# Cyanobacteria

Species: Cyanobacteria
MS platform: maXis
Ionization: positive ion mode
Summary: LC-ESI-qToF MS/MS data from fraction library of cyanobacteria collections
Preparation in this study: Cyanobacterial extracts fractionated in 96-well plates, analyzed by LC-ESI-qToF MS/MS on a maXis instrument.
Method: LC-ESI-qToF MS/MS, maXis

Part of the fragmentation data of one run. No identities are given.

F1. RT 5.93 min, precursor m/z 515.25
94.71|5
108.16|5
203.05|6
290.17|6
295.65|6
371.15|6
413.89|5
434.14|6
462.52|5
474.02|5
491.21|6
495.22|8
504.30|5
511.79|18
512.29|15
512.81|5
513.25|5
515.32|100

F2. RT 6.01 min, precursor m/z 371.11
173.05|6
197.02|6
252.58|6
288.93|10
293.21|6
295.02|6
301.01|5
308.65|5
323.06|7
327.19|11
328.18|5
341.25|5
345.05|5
348.17|8
354.18|5
354.37|6
371.16|100
371.25|6

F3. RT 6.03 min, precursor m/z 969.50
129.98|5
226.95|5
298.22|5
302.21|5
454.32|5
516.31|5
545.32|5
601.22|6
766.04|4
790.78|5
880.36|5
885.96|4
890.07|5
910.72|6
945.24|5
949.70|7
969.63|100
969.78|5

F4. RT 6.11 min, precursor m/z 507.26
184.14|7
222.12|12
244.13|10
279.15|9
289.14|9
323.22|10
331.27|8
341.26|10
352.73|11
371.16|11
380.72|10
406.20|8
435.22|9
439.16|9
503.31|8
503.93|10
507.33|100
507.60|8

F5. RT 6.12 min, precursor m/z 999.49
129.14|21
279.22|29
298.22|27
437.14|22
448.22|18
453.16|20
768.45|24
872.51|29
875.97|23
889.40|29
892.13|23
957.72|19
980.37|26
983.64|23
984.68|20
988.05|20
999.62|100
999.73|19

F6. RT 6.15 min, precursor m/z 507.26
134.10|2
155.07|2
166.12|2
230.12|2
232.59|3
279.15|3
287.14|2
313.15|2
384.96|2
401.17|2
423.26|2
444.68|2
468.18|2
473.44|2
488.42|2
504.32|2
504.81|3
507.33|100

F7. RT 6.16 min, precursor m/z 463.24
142.06|8
156.08|6
156.88|10
205.60|8
245.74|6
266.92|7
273.13|6
279.15|8
315.98|8
337.17|7
349.18|10
392.87|7
393.84|8
419.17|11
423.90|6
431.17|6
438.41|7
463.30|100

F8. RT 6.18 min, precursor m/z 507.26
143.07|2
151.44|3
217.10|2
225.10|3
240.10|2
256.26|2
266.22|3
278.14|2
348.10|2
371.16|4
381.19|3
388.30|2
407.95|2
415.17|2
449.39|2
504.81|2
504.95|2
507.33|100

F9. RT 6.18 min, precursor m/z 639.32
100.11|5
142.09|6
200.11|7
220.93|5
226.95|10
275.19|6
308.87|5
394.05|6
422.33|6
423.31|6
509.07|5
524.95|5
531.34|6
536.63|5
555.05|6
562.11|6
600.27|5
639.41|100

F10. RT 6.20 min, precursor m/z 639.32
155.07|3
170.12|3
210.04|3
226.96|5
309.22|5
325.21|3
371.17|5
373.19|3
378.21|3
424.29|3
430.81|3
484.03|3
505.97|3
507.14|3
541.45|3
595.11|3
638.97|3
639.41|100

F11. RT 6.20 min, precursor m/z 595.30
171.06|4
183.10|7
217.17|6
218.07|6
226.95|4
229.10|6
283.22|6
287.15|5
324.88|5
348.87|5
389.10|5
403.29|5
444.61|6
509.27|5
510.27|8
540.33|4
547.37|4
595.38|100

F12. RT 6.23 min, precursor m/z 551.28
135.06|8
140.11|9
186.08|7
187.04|10
201.08|7
276.99|8
303.05|7
303.13|7
326.08|7
379.88|7
394.88|8
430.88|7
434.09|7
461.53|7
465.25|13
470.84|7
506.80|8
551.35|100

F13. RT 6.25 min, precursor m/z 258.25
74.37|7
113.13|6
119.07|8
125.13|6
127.15|8
133.07|6
158.08|7
180.99|6
218.94|7
236.09|7
238.89|6
240.14|7
249.14|7
256.12|6
256.26|21
256.30|16
258.01|7
258.28|100

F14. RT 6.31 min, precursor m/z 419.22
55.22|8
127.04|6
201.93|7
203.02|8
206.89|8
315.19|6
319.17|5
333.17|12
337.87|6
352.62|5
357.84|5
382.16|7
401.19|8
416.60|6
419.18|29
419.28|100

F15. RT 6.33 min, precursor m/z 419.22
50.94|6
128.95|5
146.99|7
203.06|6
223.03|6
254.90|8
278.91|8
293.14|5
307.45|6
313.21|7
338.92|6
348.95|7
350.89|6
357.84|6
377.84|7
419.05|5
419.18|37
419.28|100

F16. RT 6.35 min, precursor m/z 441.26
80.03|9
133.09|26
134.09|13
163.08|8
165.09|28
177.11|18
209.12|19
210.12|8
247.21|15
253.15|9
271.16|9
315.18|100
316.18|37
371.17|12
381.30|9
432.06|9
441.27|9
441.32|34

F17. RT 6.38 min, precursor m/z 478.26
115.06|5
285.22|5
297.87|5
313.21|4
329.20|7
415.19|6
420.21|5
422.26|5
424.78|5
433.19|5
434.26|6
435.26|4
436.91|4
475.82|5
476.34|7
476.37|5
478.32|100
478.45|5

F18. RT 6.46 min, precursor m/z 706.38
167.12|28
213.08|24
233.19|25
275.07|24
278.22|28
329.17|26
341.21|25
350.18|36
365.06|27
385.19|27
473.79|25
599.31|33
626.91|25
630.80|27
635.88|28
703.27|26
704.29|25
706.47|100

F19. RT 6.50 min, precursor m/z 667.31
111.08|4
173.09|6
272.21|7
277.13|5
352.26|5
354.27|5
358.86|6
470.14|6
477.82|5
486.82|5
532.05|6
575.80|5
586.13|5
595.12|6
595.32|6
663.46|8
665.34|5
667.40|100

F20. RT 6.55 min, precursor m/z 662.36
86.69|19
114.33|19
130.08|20
135.06|27
226.95|22
245.11|25
422.33|24
424.97|20
430.90|20
488.33|25
506.85|23
513.38|22
525.12|21
533.31|21
564.96|20
648.95|20
660.51|25
662.44|100

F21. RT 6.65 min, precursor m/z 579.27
153.06|5
169.05|4
176.01|5
216.06|4
235.09|4
278.41|6
320.92|4
329.16|4
330.23|4
357.19|4
373.21|4
381.97|4
417.95|4
569.34|4
575.40|4
579.17|4
579.35|100
579.49|4

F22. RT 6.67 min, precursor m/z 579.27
100.11|1
130.09|1
140.05|1
154.06|1
205.17|1
235.13|2
236.13|1
261.10|1
270.84|1
278.28|1
285.12|1
329.15|2
419.19|1
480.13|1
513.10|1
575.13|1
575.56|1
579.35|100

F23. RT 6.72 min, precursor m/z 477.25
125.06|7
141.07|7
322.91|8
326.72|8
351.14|8
359.23|6
360.88|7
363.16|16
366.30|18
379.16|8
402.84|9
433.14|7
458.17|6
458.70|9
474.23|9
475.28|7
475.36|10
477.32|100

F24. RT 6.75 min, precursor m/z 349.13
80.57|7
158.93|8
198.45|6
215.10|9
226.67|6
235.13|11
251.20|9
263.14|6
271.33|7
286.11|7
307.89|9
308.90|6
341.87|9
347.21|7
347.25|8
349.09|8
349.18|100
349.24|14

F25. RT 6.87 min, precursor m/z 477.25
229.02|6
261.06|6
341.00|6
349.17|6
357.01|6
362.82|6
367.31|6
369.24|7
377.20|6
412.24|6
414.89|6
431.01|7
446.99|7
456.20|6
474.32|7
475.30|12
475.33|7
477.32|100

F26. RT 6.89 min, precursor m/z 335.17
126.57|9
132.99|7
205.09|7
214.92|10
222.91|8
226.21|9
235.13|8
240.25|7
259.86|7
262.15|9
262.30|7
268.99|7
275.49|9
295.23|7
298.08|10
306.26|10
333.34|9
335.22|100

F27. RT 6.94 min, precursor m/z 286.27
55.33|2
57.40|2
98.60|2
103.38|3
109.10|2
158.97|2
187.17|2
209.95|2
220.93|3
221.12|2
229.97|2
247.25|2
268.30|3
284.14|2
284.25|3
284.29|5
284.33|20
286.31|100

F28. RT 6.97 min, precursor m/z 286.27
95.02|1
125.13|2
137.29|2
170.77|1
171.00|2
202.51|2
214.16|2
220.94|2
238.58|2
242.89|1
262.13|1
268.29|2
273.53|1
284.17|1
284.30|4
284.33|21
284.36|2
286.31|100

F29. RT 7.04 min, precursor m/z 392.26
170.12|6
204.10|6
207.06|7
269.88|6
302.56|7
305.75|6
322.13|6
325.25|7
347.25|7
351.14|6
353.06|7
362.35|9
365.87|6
390.14|6
390.30|6
392.24|6
392.31|100
392.37|6

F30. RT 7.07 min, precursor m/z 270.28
55.12|7
106.87|6
123.95|6
133.08|8
135.01|5
155.14|4
155.59|7
158.96|7
173.95|6
191.18|5
195.29|5
199.09|8
223.20|6
229.11|6
236.49|6
247.05|6
247.13|6
270.31|100

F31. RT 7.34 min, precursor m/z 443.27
158.96|6
161.01|6
218.90|7
220.94|6
290.93|7
313.28|7
345.20|6
357.15|6
362.88|7
379.19|8
383.85|6
400.13|7
400.92|7
406.99|7
427.35|8
441.27|6
443.33|100
443.39|9

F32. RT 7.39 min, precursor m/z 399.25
208.43|8
215.11|7
220.93|11
253.10|8
257.34|7
283.26|8
284.27|8
286.31|6
289.21|7
297.31|7
301.14|6
315.85|7
351.82|10
354.86|6
355.99|7
357.15|7
360.27|6
399.31|100

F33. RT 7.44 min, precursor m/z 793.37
185.13|5
226.95|6
336.22|4
435.83|4
449.26|4
572.10|4
591.87|3
745.81|4
754.18|5
774.97|4
775.47|4
789.96|10
790.46|16
790.97|12
791.47|4
792.97|100
793.34|4
793.48|96

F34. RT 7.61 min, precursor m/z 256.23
64.15|2
70.52|2
107.97|2
124.90|2
136.23|2
144.14|2
149.14|2
149.60|2
151.03|2
175.76|2
193.99|2
206.09|2
207.19|2
213.91|2
214.98|2
219.41|2
255.94|3
256.26|100

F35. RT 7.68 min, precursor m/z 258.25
49.23|7
109.21|7
110.64|9
113.06|8
156.89|7
165.17|7
170.02|10
174.94|8
180.99|12
188.02|7
189.61|7
190.98|8
211.16|8
219.11|8
232.92|8
249.16|7
256.26|52
258.28|100

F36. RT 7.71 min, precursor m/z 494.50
218.92|9
288.93|18
313.08|9
330.89|11
393.98|11
410.22|9
419.18|9
424.90|12
430.91|10
463.35|9
470.30|9
486.25|12
488.96|10
491.27|19
491.32|10
492.33|9
492.55|11
494.56|100

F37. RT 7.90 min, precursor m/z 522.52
140.15|7
173.13|7
219.12|8
226.96|8
270.31|7
312.70|6
325.20|6
385.19|6
402.79|6
410.82|6
428.87|6
480.29|8
489.31|6
499.00|7
519.40|6
522.45|6
522.60|100
522.67|8

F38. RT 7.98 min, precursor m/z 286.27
95.25|7
130.04|6
138.10|7
146.20|5
146.93|6
156.25|5
207.14|5
222.32|6
242.19|5
284.29|11
284.33|7
286.31|100

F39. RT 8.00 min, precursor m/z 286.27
105.18|6
108.17|5
175.00|6
211.45|9
220.93|12
235.21|7
284.16|7
284.29|3
284.32|6
286.31|100

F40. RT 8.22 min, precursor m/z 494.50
133.09|5
226.95|5
288.92|8
320.26|6
356.94|9
364.79|5
387.16|6
401.18|5
425.19|5
425.82|5
457.30|5
467.83|5
491.32|5
492.32|5
492.82|8
494.26|6
494.38|5
494.57|100

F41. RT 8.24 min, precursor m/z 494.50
157.08|8
226.95|10
245.12|7
286.21|7
288.92|34
290.96|6
292.92|8
325.20|6
357.95|7
361.00|6
361.08|7
424.93|8
429.29|7
430.92|7
439.80|7
453.14|8
486.99|7
494.57|100

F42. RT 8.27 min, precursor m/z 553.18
185.96|6
220.93|6
228.09|9
239.16|7
306.90|7
335.23|8
336.93|7
393.26|8
406.26|6
418.89|5
454.18|6
474.76|5
495.84|5
515.17|6
550.40|8
550.63|8
551.35|17
553.25|100

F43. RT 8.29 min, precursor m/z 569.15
163.11|5
163.94|5
200.95|6
255.15|5
325.14|5
360.93|5
362.93|19
417.82|6
430.91|6
468.53|6
507.72|6
522.82|6
533.32|7
551.49|6
561.22|6
567.30|6
569.23|100
569.31|10

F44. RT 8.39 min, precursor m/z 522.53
123.12|3
197.09|2
273.11|3
288.92|4
349.25|3
357.87|3
382.40|3
385.20|3
405.82|3
424.94|3
434.87|3
510.85|3
511.75|3
520.31|3
520.59|3
522.54|5
522.60|100
522.67|4

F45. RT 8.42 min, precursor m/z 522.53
184.89|3
226.96|3
280.16|2
288.92|3
322.87|3
351.90|3
362.93|3
412.89|3
428.89|3
439.98|3
453.30|3
455.20|3
456.28|3
479.25|3
506.29|3
519.31|3
520.33|2
522.60|100

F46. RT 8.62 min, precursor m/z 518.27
186.89|52
215.15|50
226.96|43
229.02|58
245.45|56
249.15|45
253.88|58
344.24|70
371.15|56
371.21|43
499.29|57
510.00|57
515.21|55
515.39|100
515.65|49
516.32|44
516.52|57
518.35|100

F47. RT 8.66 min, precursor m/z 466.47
171.14|6
294.23|6
302.17|5
357.25|6
385.18|8
393.00|6
405.19|5
419.24|6
429.38|6
449.38|6
463.26|8
463.77|6
466.32|18
466.53|100
466.82|7

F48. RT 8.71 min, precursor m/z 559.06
142.94|10
284.92|9
288.92|29
301.21|10
309.24|9
362.15|9
415.70|10
425.18|10
437.17|10
452.59|9
474.12|9
490.87|11
544.80|10
550.43|13
553.24|9
556.15|12
559.13|100
559.38|44

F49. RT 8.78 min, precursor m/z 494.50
133.61|3
135.06|4
226.95|6
288.92|14
289.17|3
356.90|6
357.92|4
362.94|4
409.43|3
431.16|3
441.84|4
443.50|4
444.87|4
465.36|4
492.55|5
494.40|4
494.57|100
494.66|6

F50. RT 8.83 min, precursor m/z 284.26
85.10|1
102.09|1
119.05|1
123.00|1
123.22|1
140.15|1
155.10|1
167.14|1
179.05|1
216.00|1
240.28|1
241.17|1
250.75|1
279.18|1
279.75|1
282.28|1
284.30|100
284.59|1

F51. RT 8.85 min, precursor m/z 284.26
62.22|2
98.23|2
122.06|3
130.13|2
133.04|2
139.12|2
149.13|2
169.00|2
173.17|2
187.00|2
216.93|2
219.18|2
222.22|2
235.21|2
244.99|3
247.17|2
268.30|4
284.30|100

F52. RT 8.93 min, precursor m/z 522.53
270.12|1
270.32|2
301.18|1
306.89|1
307.12|1
351.15|1
359.31|1
366.91|1
431.25|1
459.18|2
480.36|1
490.30|1
501.33|1
519.35|1
520.57|2
522.54|2
522.60|100
522.70|1

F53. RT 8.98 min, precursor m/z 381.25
57.91|7
85.07|7
92.04|6
109.10|21
110.11|6
133.00|9
209.14|7
223.17|6
238.32|7
239.24|7
295.19|12
306.28|7
311.14|7
341.23|7
346.12|8
369.17|7
379.34|7
381.30|100

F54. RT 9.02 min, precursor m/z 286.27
46.08|3
66.09|3
70.15|3
115.08|3
120.96|3
123.99|3
148.00|3
160.37|3
195.37|3
220.93|4
220.96|3
229.42|2
241.07|3
281.65|3
284.29|24
286.09|3
286.31|100
286.41|3

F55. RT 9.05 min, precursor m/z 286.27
46.54|4
90.31|3
100.76|3
118.17|4
132.63|4
132.90|4
154.68|3
162.77|3
176.50|4
201.91|4
208.13|3
238.19|3
247.89|4
254.25|3
284.30|13
284.33|8
286.06|4
286.31|100

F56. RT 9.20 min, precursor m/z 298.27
102.09|6
146.30|9
156.40|5
160.75|7
181.38|5
210.22|6
214.93|6
215.10|6
222.53|5
239.25|6
256.26|100
257.26|29
298.31|29

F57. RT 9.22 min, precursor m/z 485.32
188.06|8
213.11|8
219.11|8
226.96|8
311.22|10
373.83|8
385.23|13
413.22|8
415.03|8
437.47|9
443.27|8
463.80|9
471.95|12
482.53|15
483.29|9
483.52|10
483.57|13
485.38|100

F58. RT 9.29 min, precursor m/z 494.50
158.96|2
202.87|2
224.92|2
226.95|5
236.26|2
270.32|3
288.92|12
289.94|4
319.09|2
404.38|2
411.77|3
432.28|2
447.31|2
477.41|2
479.62|2
491.29|2
494.47|3
494.57|100

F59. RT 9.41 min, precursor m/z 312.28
53.80|4
109.07|5
164.59|4
200.20|4
201.04|4
215.04|4
217.42|4
219.21|5
220.60|5
227.91|4
231.46|4
239.87|4
247.12|5
257.08|4
299.14|5
310.31|6
312.33|100
312.56|5

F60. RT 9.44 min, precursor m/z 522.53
221.19|1
226.95|2
270.28|1
270.32|1
271.32|1
306.88|1
369.27|1
407.28|1
432.55|1
452.01|1
452.93|1
471.94|1
486.49|1
520.57|2
522.52|1
522.60|100
522.68|1
522.74|1

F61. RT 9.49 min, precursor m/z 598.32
144.07|5
199.13|9
214.22|5
221.15|5
226.95|9
267.16|6
322.86|6
324.87|7
377.21|6
430.91|7
431.92|6
528.95|5
559.55|6
595.38|9
595.86|6
596.38|8
596.41|11
598.40|100

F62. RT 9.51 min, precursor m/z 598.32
158.96|4
166.09|5
170.10|4
244.95|4
265.16|5
330.92|4
362.93|6
373.83|4
396.98|4
562.86|5
566.89|4
584.85|5
587.92|11
595.37|8
595.92|8
596.43|6
598.26|5
598.40|100

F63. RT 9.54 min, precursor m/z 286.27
62.63|3
87.68|3
132.08|4
137.10|3
154.87|5
173.99|3
220.94|13
221.02|3
221.69|3
245.21|3
261.89|3
261.93|3
265.27|4
273.21|3
284.33|3
286.10|3
286.13|3
286.31|100

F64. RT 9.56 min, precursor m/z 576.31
135.06|4
226.95|10
243.12|4
254.65|5
301.18|5
371.16|4
373.25|5
386.74|4
425.95|4
442.87|7
563.61|5
566.17|4
567.41|4
573.89|7
575.92|4
576.28|5
576.38|100
576.54|11

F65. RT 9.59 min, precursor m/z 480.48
162.97|8
177.11|9
184.92|11
226.96|14
227.13|8
228.28|8
244.92|11
256.31|9
288.92|9
343.69|9
374.38|9
402.20|11
424.18|8
441.30|10
477.32|9
480.18|8
480.39|8
480.55|100

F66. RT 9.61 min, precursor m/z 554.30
188.10|7
226.95|7
232.13|5
263.13|4
331.23|4
516.03|4
518.36|8
543.38|6
544.39|4
545.55|4
551.34|5
551.37|6
551.44|8
551.54|4
552.35|4
552.39|10
554.08|5
554.37|100

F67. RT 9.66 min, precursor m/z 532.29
162.01|5
218.90|7
226.95|4
241.64|7
253.30|6
336.81|5
373.15|4
374.65|5
430.93|4
521.37|5
521.86|5
529.37|8
529.53|4
529.74|4
529.85|9
530.43|4
532.23|4
532.35|100

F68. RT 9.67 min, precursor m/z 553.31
142.94|7
154.06|5
214.16|6
231.08|5
275.63|6
278.89|7
375.66|7
401.27|5
480.92|6
482.28|5
525.87|6
533.87|6
550.64|16
550.68|6
551.35|11
551.64|9
553.38|100
553.47|5

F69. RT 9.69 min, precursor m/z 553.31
94.04|7
214.15|10
226.95|9
270.31|8
312.29|16
313.29|7
386.19|9
413.21|7
508.95|10
528.98|7
544.38|8
550.36|7
550.61|11
550.65|8
551.34|10
551.39|11
553.18|8
553.38|100

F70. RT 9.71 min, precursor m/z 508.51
226.96|9
276.15|8
279.13|8
284.34|9
305.87|7
310.88|7
331.17|8
362.72|7
367.24|7
371.16|8
428.23|8
430.34|9
492.57|7
496.57|7
499.36|9
506.57|7
508.58|100
508.65|13

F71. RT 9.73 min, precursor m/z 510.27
135.00|8
157.12|6
166.09|9
227.14|6
248.96|8
270.34|8
272.08|8
280.88|6
296.86|6
327.27|6
373.21|8
442.86|6
471.39|9
474.31|6
508.37|8
508.58|100
510.34|58
510.58|12

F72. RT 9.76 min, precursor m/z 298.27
84.01|4
177.23|4
209.06|4
258.28|4
296.48|4
298.31|100
298.53|4

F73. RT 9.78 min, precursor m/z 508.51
128.98|11
151.15|7
226.95|12
242.29|7
260.89|7
270.99|8
289.94|8
305.16|8
306.90|8
368.16|9
372.17|8
440.16|8
441.35|9
443.23|11
490.17|7
506.53|8
506.84|8
508.58|100

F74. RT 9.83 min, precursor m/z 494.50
158.97|1
220.93|1
226.95|10
226.98|1
242.29|2
288.92|2
307.20|1
314.90|1
333.41|1
335.28|1
362.92|3
424.90|1
453.69|1
491.29|1
492.55|2
494.57|100
494.69|2
494.88|2
